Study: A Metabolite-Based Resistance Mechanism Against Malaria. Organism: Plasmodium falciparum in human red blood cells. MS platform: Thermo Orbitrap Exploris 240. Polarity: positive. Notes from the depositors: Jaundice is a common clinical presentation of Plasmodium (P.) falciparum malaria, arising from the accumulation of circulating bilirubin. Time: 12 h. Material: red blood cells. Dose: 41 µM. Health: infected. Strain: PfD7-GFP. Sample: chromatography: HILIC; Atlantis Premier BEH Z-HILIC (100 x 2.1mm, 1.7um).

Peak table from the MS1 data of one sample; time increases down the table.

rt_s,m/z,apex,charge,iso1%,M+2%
858,797.8425,1.4e5,-,-,-
858,798.4735,1.1e5,-,-,-
858,845.6620,1.0e5,-,-,-
858,894.4667,7.8e4,-,-,-
859,721.4306,1.6e5,-,-,-
859,779.6083,1.2e5,-,-,-
859,891.8224,1.2e5,-,-,-
859,838.2748,1.2e5,-,-,-
859,889.1170,1.0e5,-,-,-
859,756.4985,9.3e4,-,-,-
859,896.1738,6.4e4,-,-,-
860,796.4727,1.4e5,-,-,-
860,886.4661,1.3e5,-,-,-
860,688.5019,9.8e4,-,-,-
860,799.6838,9.1e4,-,-,-
860,758.2502,6.5e4,-,-,-
860,892.1758,1.5e5,-,-,-
860,800.2085,1.4e5,-,-,-
860,838.1643,1.3e5,-,-,-
860,896.3474,1.0e5,-,-,-
860,844.2191,9.8e4,-,-,-
860,793.9458,9.5e4,-,-,-
860,793.8388,9.5e4,-,-,-
860,844.8309,8.1e4,-,-,-
861,759.5015,1.8e5,-,-,-
861,756.3503,1.5e5,-,-,-
861,839.2234,1.4e5,-,-,-
861,891.8804,1.4e5,-,-,-
861,840.7778,1.2e5,-,-,-
861,841.8881,1.1e5,-,-,-
861,896.8196,8.2e4,-,-,-
862,799.0518,2.0e5,-,-,-
862,885.6308,1.8e5,-,-,-
862,805.5816,1.4e5,-,-,-
862,848.9987,1.1e5,-,-,-
862,756.4489,1.0e5,-,-,-
862,858.1138,1.0e5,-,-,-
862,795.6840,8.7e4,-,-,-
863,858.2268,1.2e5,-,-,-
863,794.1025,1.2e5,-,-,-
